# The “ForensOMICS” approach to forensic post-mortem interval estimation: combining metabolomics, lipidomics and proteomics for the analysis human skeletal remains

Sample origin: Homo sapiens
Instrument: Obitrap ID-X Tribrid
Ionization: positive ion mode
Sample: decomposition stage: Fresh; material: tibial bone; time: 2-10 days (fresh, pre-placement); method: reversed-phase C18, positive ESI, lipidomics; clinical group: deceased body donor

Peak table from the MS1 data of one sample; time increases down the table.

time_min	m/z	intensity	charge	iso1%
4.78	857.6554	1.0e6	-	-
4.78	880.6518	9.9e5	-	-
4.78	640.5166	9.4e5	1	35
4.78	958.7349	7.5e5	-	-
4.78	873.6877	7.3e5	-	-
4.78	914.6909	6.2e5	-	-
4.78	786.6089	5.6e5	-	-
4.78	1034.7512	5.6e5	-	-
4.78	980.6965	5.5e5	-	-
4.78	892.6528	5.5e5	-	-
4.78	547.4739	5.3e5	-	-
4.80	810.6107	3.5e6	1	57
4.80	976.7453	2.5e6	1	62
4.80	733.5605	2.4e6	1	56
4.80	815.5662	2.3e6	1	44
4.80	671.4880	2.2e6	-	-
4.80	824.6259	1.9e6	1	50
4.80	841.5814	1.9e6	1	55
4.80	954.7609	1.8e6	-	-
4.80	985.7357	1.8e6	-	-
4.80	799.5669	1.7e6	-	-
4.80	959.7207	1.6e6	-	-
4.80	655.4928	1.5e6	1	46
4.80	835.5888	1.5e6	-	-
4.80	983.7189	1.5e6	-	-
4.80	957.7036	1.5e6	-	-
4.80	926.7300	1.4e6	-	-
4.80	942.7243	1.3e6	-	-
4.80	627.4615	1.2e6	-	-
4.80	966.7233	1.2e6	-	-
4.80	1001.7289	1.2e6	-	-
4.80	629.4760	1.2e6	1	45
4.80	1012.7659	1.1e6	1	51
4.80	981.7021	1.1e6	1	73
4.80	675.5185	1.1e6	1	55
4.80	964.7106	1.0e6	-	-
4.80	987.7551	1.0e6	-	-
4.80	773.5555	9.8e5	1	54
4.80	649.5034	9.7e5	1	38
4.80	861.6064	9.7e5	1	42
4.80	831.5972	9.5e5	1	54
4.80	989.6911	9.4e5	-	-
4.80	1015.7055	9.2e5	1	28
4.80	858.6656	9.1e5	1	44
4.80	878.6403	8.8e5	-	-
4.80	441.2993	8.8e5	-	-
4.80	784.5936	8.3e5	-	-
4.80	800.6252	8.3e5	1	61
4.80	828.6192	8.1e5	-	-
4.80	769.6035	7.9e5	-	-
4.80	830.6345	7.4e5	1	53
4.80	851.6448	7.2e5	-	-
4.80	859.5915	7.1e5	1	52
4.80	575.4146	6.9e5	-	-
4.80	873.6075	6.7e5	-	-
4.80	815.6046	6.6e5	1	80
4.80	804.6058	6.5e5	-	-
4.80	827.5656	6.1e5	-	-
4.80	621.4720	6.0e5	-	-
4.80	789.5877	6.0e5	-	-
4.80	593.4193	6.0e5	-	-
4.80	1013.6921	5.8e5	-	-
4.80	787.5717	5.8e5	-	-
4.80	842.6347	5.7e5	-	-
4.80	803.6042	5.7e5	-	-
4.80	425.3644	5.4e5	-	-
4.80	885.6073	5.4e5	-	-
4.80	833.5751	5.2e5	-	-
4.81	836.6263	3.1e6	1	57
4.81	968.7408	2.5e6	1	62
4.81	728.6054	2.5e6	1	47
4.81	999.7129	2.3e6	-	-
4.81	950.7302	2.1e6	-	-
4.81	631.4939	1.7e6	1	39
4.81	605.4785	1.6e6	-	-
4.81	872.6831	1.4e6	-	-
4.81	795.6192	1.4e6	-	-
4.81	487.3624	1.4e6	-	-
4.81	997.7748	1.2e6	1	74
4.81	531.3884	1.2e6	-	-
4.81	829.5813	1.1e6	1	38
4.81	383.3328	1.0e6	-	-
4.81	443.3365	1.0e6	-	-
4.81	868.6508	1.0e6	1	57
4.81	896.6830	1.0e6	1	74
4.81	955.6858	9.7e5	-	-
4.81	924.7145	9.7e5	1	67
4.81	798.6101	9.5e5	1	53
4.81	647.4873	9.0e5	1	46
4.81	899.7023	8.7e5	-	-
4.81	997.6973	8.7e5	1	73
4.81	780.6011	8.1e5	-	-
4.81	429.3203	8.0e5	-	-
4.81	990.7252	7.7e5	-	-
4.81	940.7077	7.6e5	1	88
4.81	903.6563	7.4e5	-	-
4.81	915.6944	7.4e5	1	66
4.81	971.6803	7.3e5	-	-
4.81	473.3467	7.3e5	-	-
4.81	931.6881	7.2e5	-	-
4.81	894.6676	7.1e5	-	-
4.81	653.4772	6.7e5	-	-
4.81	1017.7257	6.7e5	-	-
4.81	939.6942	6.6e5	-	-
4.81	619.4409	6.5e5	-	-
4.81	399.3099	6.4e5	-	-
4.81	805.5806	6.3e5	1	60
4.81	663.4659	6.1e5	-	-
4.81	910.7345	6.1e5	-	-
4.81	616.4965	6.1e5	-	-
4.81	881.6553	6.0e5	-	-
4.81	1026.7448	5.9e5	1	69
4.81	759.5795	5.9e5	-	-
4.81	517.3729	5.8e5	-	-
4.84	943.7286	5.4e5	-	-
4.85	898.6988	1.4e6	-	-
4.85	927.7338	8.2e5	-	-
4.85	606.4819	6.0e5	-	-
4.86	951.7337	1.1e6	-	-
4.86	792.6012	9.1e5	1	53
4.86	900.7134	8.6e5	-	-
4.86	492.4067	7.3e5	-	-
4.87	866.6728	3.5e6	1	59
4.87	1022.7885	2.7e6	1	61
4.87	810.6479	1.4e6	-	-
4.87	865.6605	1.1e6	-	-
4.87	676.5532	8.0e5	-	-
4.88	628.4650	1.2e6	-	-
4.88	982.7904	1.2e6	1	40
4.88	770.5523	1.1e6	-	-
4.88	520.4379	9.7e5	1	42
4.88	800.0611	8.6e5	-	-
4.88	828.6584	7.9e5	-	-
4.88	836.6638	7.4e5	1	78
4.88	880.6895	6.6e5	-	-
4.88	716.5177	5.9e5	-	-
4.88	963.7698	5.6e5	-	-
4.88	760.5811	5.4e5	-	-
4.90	864.6577	2.6e6	-	-
4.90	650.5376	2.4e6	1	45
4.90	688.5225	1.8e6	-	-
4.90	857.6045	1.1e6	-	-
4.90	690.4973	1.0e6	-	-
4.90	821.5719	8.3e5	1	48
4.90	510.4393	7.2e5	-	-
4.90	838.6778	6.2e5	-	-
4.90	699.5981	5.9e5	-	-
4.90	902.1293	5.6e5	-	-
4.90	436.3654	5.3e5	-	-
4.92	508.4379	2.6e6	1	31
4.92	463.3804	9.8e5	-	-
5.05	777.5833	7.0e5	-	-
5.05	884.6827	6.3e5	1	32
5.11	644.5473	6.8e5	-	-
5.24	628.5521	1.9e6	1	48
5.24	668.4842	1.1e6	-	-
5.24	851.2535	7.9e5	1	54
5.24	850.2531	7.3e5	-	-
5.24	364.3437	6.6e5	-	-
5.24	600.5212	6.1e5	-	-
5.24	878.2842	6.0e5	-	-
5.24	553.7271	5.6e5	-	-
5.24	578.4155	5.4e5	-	-
5.29	547.4738	6.2e5	1	33
5.33	577.7459	9.2e5	-	-
5.33	598.5059	7.3e5	1	44
5.33	607.4321	6.8e5	-	-
5.33	683.0015	5.4e5	-	-
5.34	642.5323	3.3e6	1	41
5.34	704.0117	3.0e6	-	-
5.34	600.4699	2.7e6	1	36
5.34	556.4436	2.6e6	-	-
5.34	645.4678	2.3e6	2	70
5.34	702.5377	2.3e6	-	-
5.34	848.6630	2.0e6	1	49
5.34	712.0090	1.9e6	-	-
5.34	852.6572	1.9e6	1	60
5.34	814.0769	1.8e6	-	-
5.34	790.5906	1.8e6	-	-
5.34	878.6729	1.7e6	1	54
5.34	688.5223	1.7e6	1	34
5.34	756.0351	1.5e6	-	-
5.34	1036.7722	1.4e6	-	-
5.34	777.5463	1.4e6	2	89
5.34	850.6783	1.4e6	1	55
5.34	496.4227	1.3e6	-	-
5.34	615.4895	1.3e6	-	-
5.34	732.5490	1.3e6	-	-
5.34	949.7204	1.2e6	-	-
5.34	857.6038	1.2e6	-	-
5.34	770.5521	1.2e6	-	-
5.34	483.4104	1.2e6	-	-
5.34	601.9431	1.1e6	2	49
5.34	573.4895	1.1e6	1	42
5.34	747.5707	1.1e6	1	31
5.34	422.3859	1.0e6	-	-
5.34	834.6158	1.0e6	-	-
5.34	466.4119	1.0e6	-	-
5.34	510.4381	1.0e6	-	-
5.34	378.3597	9.3e5	-	-
